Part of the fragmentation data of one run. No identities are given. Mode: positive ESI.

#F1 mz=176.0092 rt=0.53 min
69.989 / 9%; 77.988 / 21%; 79.023 / 6%; 86.003 / 40%; 86.993 / 14%; 87.109 / 10%; 87.998 / 10%; 95.009 / 100%; 95.993 / 9%; 104.014 / 34%; 106.011 / 6%; 109.987 / 7%; 116.005 / 47%; 117.998 / 9%; 125.008 / 6%; 146.007 / 26%; 156.984 / 10%

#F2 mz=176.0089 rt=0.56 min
76.999 / 8%; 86.004 / 35%; 86.120 / 4%; 86.992 / 4%; 87.996 / 7%; 95.008 / 100%; 95.999 / 13%; 97.003 / 4%; 97.920 / 4%; 103.933 / 4%; 104.014 / 35%; 116.006 / 42%; 120.963 / 5%; 125.008 / 9%; 137.002 / 16%; 146.006 / 4%

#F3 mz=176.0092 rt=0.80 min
76.998 / 6%; 86.003 / 36%; 86.992 / 33%; 87.081 / 8%; 89.900 / 2%; 93.885 / 5%; 95.008 / 100%; 95.994 / 7%; 103.996 / 6%; 104.013 / 28%; 108.995 / 7%; 109.013 / 7%; 116.003 / 31%; 116.109 / 5%; 125.011 / 17%; 129.008 / 5%; 147.003 / 6%

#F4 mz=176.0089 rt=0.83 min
76.997 / 6%; 78.006 / 5%; 78.893 / 4%; 86.003 / 27%; 86.994 / 13%; 95.008 / 100%; 96.003 / 11%; 103.980 / 5%; 104.015 / 24%; 109.942 / 8%; 109.990 / 6%; 110.108 / 2%; 116.006 / 15%; 116.137 / 3%; 125.010 / 17%; 146.005 / 9%

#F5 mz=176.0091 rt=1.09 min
76.999 / 10%; 85.989 / 11%; 86.004 / 59%; 86.990 / 9%; 91.941 / 6%; 95.010 / 100%; 95.980 / 8%; 95.998 / 17%; 100.082 / 9%; 104.015 / 32%; 107.128 / 5%; 116.006 / 57%; 116.996 / 6%; 120.963 / 6%; 146.000 / 23%

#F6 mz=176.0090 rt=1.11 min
76.999 / 16%; 86.002 / 29%; 95.008 / 100%; 95.041 / 8%; 95.997 / 7%; 99.989 / 10%; 102.951 / 7%; 104.016 / 34%; 105.017 / 7%; 108.998 / 8%; 109.989 / 11%; 116.008 / 39%; 117.005 / 5%; 125.010 / 13%; 126.009 / 6%; 146.006 / 7%

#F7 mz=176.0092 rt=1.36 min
76.994 / 8%; 85.986 / 11%; 86.004 / 9%; 86.993 / 8%; 87.098 / 7%; 91.975 / 9%; 95.009 / 100%; 95.998 / 29%; 97.003 / 10%; 104.015 / 34%; 105.017 / 10%; 107.992 / 7%; 109.986 / 9%; 113.027 / 11%; 116.007 / 41%; 118.947 / 9%; 125.004 / 13%; 146.008 / 13%

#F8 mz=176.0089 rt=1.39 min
77.988 / 3%; 86.003 / 38%; 86.993 / 7%; 95.010 / 100%; 96.007 / 8%; 97.993 / 8%; 104.015 / 29%; 116.008 / 27%; 120.965 / 8%; 125.009 / 13%; 126.008 / 8%; 128.998 / 7%; 146.007 / 9%; 147.013 / 5%

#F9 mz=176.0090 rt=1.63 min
70.981 / 5%; 76.999 / 11%; 86.003 / 19%; 87.007 / 7%; 95.009 / 100%; 95.976 / 4%; 104.014 / 29%; 105.015 / 6%; 116.005 / 13%; 117.998 / 4%; 118.950 / 4%; 134.976 / 3%; 137.003 / 5%; 146.002 / 12%

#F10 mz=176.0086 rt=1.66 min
77.000 / 6%; 86.002 / 19%; 86.992 / 5%; 95.009 / 100%; 95.997 / 7%; 102.955 / 6%; 104.010 / 32%; 105.010 / 7%; 108.993 / 5%; 116.005 / 35%; 116.991 / 8%; 118.001 / 9%; 125.008 / 21%; 137.005 / 5%; 139.012 / 3%; 146.006 / 5%

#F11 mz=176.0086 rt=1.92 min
69.985 / 4%; 76.990 / 5%; 86.004 / 29%; 87.005 / 5%; 90.960 / 3%; 95.009 / 100%; 95.999 / 18%; 102.954 / 4%; 104.015 / 26%; 107.000 / 6%; 116.006 / 28%; 118.995 / 5%; 125.010 / 27%; 137.002 / 5%; 146.006 / 14%

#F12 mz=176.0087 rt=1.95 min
76.996 / 8%; 77.988 / 10%; 85.979 / 6%; 86.004 / 27%; 86.977 / 6%; 86.994 / 23%; 95.009 / 100%; 95.126 / 8%; 104.016 / 98%; 108.014 / 11%; 109.994 / 6%; 116.006 / 29%; 116.997 / 7%; 117.990 / 6%; 125.011 / 20%; 146.006 / 23%

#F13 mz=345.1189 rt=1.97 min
81.070 / 60%; 103.055 / 24%; 105.049 / 14%; 105.068 / 50%; 106.070 / 11%; 115.059 / 19%; 133.044 / 22%; 133.064 / 32%; 134.079 / 11%; 135.076 / 23%; 151.031 / 11%; 151.076 / 100%; 161.059 / 44%; 162.062 / 14%; 179.070 / 60%; 180.077 / 27%; 193.086 / 57%; 211.097 / 23%

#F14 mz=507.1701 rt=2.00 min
94.038 / 14%; 95.084 / 13%; 109.065 / 30%; 115.041 / 11%; 128.041 / 12%; 133.064 / 34%; 139.073 / 15%; 151.072 / 58%; 171.083 / 12%; 179.072 / 57%; 191.019 / 11%; 193.084 / 100%; 195.022 / 13%; 211.098 / 25%; 219.018 / 19%; 229.112 / 15%; 356.058 / 13%; 362.062 / 12%

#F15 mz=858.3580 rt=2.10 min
95.049 / 6%; 123.046 / 5%; 127.043 / 4%; 139.039 / 31%; 141.054 / 10%; 149.060 / 13%; 152.041 / 4%; 155.033 / 9%; 167.071 / 10%; 177.058 / 18%; 181.088 / 10%; 183.065 / 11%; 195.067 / 38%; 209.082 / 11%; 227.092 / 100%; 228.093 / 5%; 389.150 / 10%; 438.201 / 12%

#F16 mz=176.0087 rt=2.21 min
86.001 / 17%; 86.997 / 8%; 88.000 / 6%; 95.009 / 100%; 96.007 / 27%; 103.993 / 4%; 104.014 / 50%; 108.995 / 12%; 116.006 / 31%; 117.988 / 7%; 125.011 / 30%; 134.977 / 5%; 146.005 / 5%

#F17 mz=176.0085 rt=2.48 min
76.988 / 4%; 77.000 / 4%; 86.002 / 10%; 95.011 / 100%; 96.002 / 5%; 96.012 / 5%; 104.015 / 49%; 105.004 / 4%; 106.994 / 6%; 111.027 / 4%; 116.007 / 45%; 118.992 / 4%; 120.003 / 6%; 125.011 / 18%; 137.001 / 4%; 146.008 / 12%

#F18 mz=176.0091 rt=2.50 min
76.996 / 18%; 86.004 / 38%; 86.989 / 13%; 87.996 / 4%; 89.986 / 3%; 92.981 / 5%; 95.011 / 100%; 96.001 / 25%; 97.994 / 5%; 102.942 / 4%; 104.013 / 57%; 108.012 / 5%; 116.006 / 36%; 116.994 / 6%; 118.993 / 5%; 125.010 / 16%; 130.075 / 5%; 146.009 / 4%

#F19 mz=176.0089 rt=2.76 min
77.983 / 4%; 86.002 / 29%; 86.110 / 3%; 86.993 / 10%; 88.006 / 5%; 95.010 / 100%; 96.000 / 11%; 97.003 / 3%; 104.012 / 33%; 105.015 / 3%; 108.009 / 5%; 116.005 / 39%; 116.134 / 2%; 117.967 / 2%; 125.011 / 17%; 126.001 / 3%; 129.008 / 4%; 146.007 / 4%

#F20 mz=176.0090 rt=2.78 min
86.003 / 57%; 86.993 / 12%; 87.999 / 3%; 95.009 / 100%; 95.112 / 3%; 95.997 / 6%; 99.005 / 5%; 104.014 / 31%; 108.995 / 4%; 109.988 / 4%; 112.040 / 4%; 116.005 / 11%; 125.009 / 13%; 137.002 / 3%; 152.992 / 3%

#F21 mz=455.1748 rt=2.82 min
160.052 / 10%; 175.039 / 3%; 191.033 / 20%; 192.038 / 3%; 205.049 / 11%; 206.057 / 10%; 219.065 / 6%; 377.160 / 100%; 378.164 / 16%

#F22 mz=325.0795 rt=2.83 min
117.074 / 13%; 131.047 / 22%; 135.081 / 12%; 157.013 / 59%; 161.060 / 13%; 175.030 / 42%; 176.043 / 17%; 187.038 / 33%; 190.063 / 15%; 193.039 / 38%; 217.021 / 15%; 217.084 / 11%; 219.064 / 100%; 220.064 / 12%; 235.032 / 76%; 245.051 / 33%; 253.045 / 21%; 296.018 / 12%

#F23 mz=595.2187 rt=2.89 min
83.048 / 2%; 160.052 / 4%; 187.041 / 7%; 188.043 / 3%; 191.034 / 13%; 203.033 / 2%; 205.050 / 8%; 206.058 / 12%; 219.066 / 56%; 220.067 / 5%; 259.100 / 24%; 260.100 / 4%; 301.107 / 3%; 377.162 / 100%; 378.164 / 13%; 379.175 / 10%

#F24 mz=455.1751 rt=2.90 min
160.052 / 8%; 175.040 / 2%; 191.034 / 19%; 203.033 / 3%; 205.051 / 8%; 206.058 / 9%; 219.067 / 4%; 227.070 / 2%; 259.097 / 23%; 260.102 / 4%; 377.162 / 100%; 378.166 / 17%; 379.177 / 6%

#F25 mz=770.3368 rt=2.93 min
191.033 / 3%; 205.049 / 4%; 206.057 / 5%; 219.064 / 3%; 259.097 / 15%; 260.100 / 2%; 301.107 / 4%; 377.160 / 100%; 378.163 / 17%; 379.172 / 4%

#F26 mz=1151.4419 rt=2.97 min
83.048 / 8%; 205.049 / 10%; 219.064 / 31%; 220.067 / 6%; 259.089 / 7%; 299.089 / 10%; 333.062 / 6%; 396.135 / 9%; 397.136 / 10%; 399.141 / 100%; 400.148 / 25%; 401.157 / 11%; 433.110 / 7%; 535.189 / 6%; 584.710 / 12%; 585.216 / 12%; 585.723 / 6%; 586.219 / 9%

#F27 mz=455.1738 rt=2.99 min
79.019 / 4%; 160.051 / 12%; 175.036 / 4%; 190.026 / 4%; 191.034 / 24%; 192.043 / 3%; 203.031 / 4%; 205.045 / 11%; 206.056 / 7%; 219.069 / 4%; 227.065 / 3%; 228.069 / 3%; 229.057 / 5%; 231.105 / 4%; 259.096 / 21%; 377.159 / 100%; 378.165 / 19%; 379.176 / 3%

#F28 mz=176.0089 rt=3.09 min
72.992 / 5%; 76.997 / 6%; 77.989 / 3%; 82.008 / 8%; 86.003 / 36%; 86.998 / 12%; 88.876 / 3%; 95.010 / 100%; 95.036 / 6%; 96.005 / 35%; 104.015 / 36%; 105.013 / 10%; 106.999 / 12%; 107.991 / 5%; 116.007 / 33%; 118.001 / 4%; 125.014 / 21%; 146.007 / 11%

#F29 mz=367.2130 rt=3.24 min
123.045 / 13%; 135.046 / 18%; 137.059 / 10%; 149.062 / 21%; 161.062 / 18%; 163.039 / 95%; 163.150 / 13%; 175.079 / 13%; 177.059 / 14%; 189.055 / 11%; 191.035 / 17%; 193.054 / 18%; 215.077 / 14%; 229.091 / 12%; 233.078 / 15%; 287.205 / 11%; 313.185 / 11%; 331.196 / 100%

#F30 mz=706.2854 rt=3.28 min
175.037 / 4%; 187.040 / 9%; 203.072 / 100%; 204.077 / 12%; 245.083 / 55%; 246.084 / 7%; 345.129 / 3%; 362.161 / 5%

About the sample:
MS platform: Maxis II HD Bruker q-TOF
Preparation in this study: Pooled pure compounds per plate column, analysed by LC-ESI-MS/MS on a Maxis II HD Bruker q-TOF in positive mode with one LC method.
Run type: standard
Material: (E)-1-(2,6-dihydroxy-4-methoxyphenyl)-3-phenylprop-2-en-1-one
Project: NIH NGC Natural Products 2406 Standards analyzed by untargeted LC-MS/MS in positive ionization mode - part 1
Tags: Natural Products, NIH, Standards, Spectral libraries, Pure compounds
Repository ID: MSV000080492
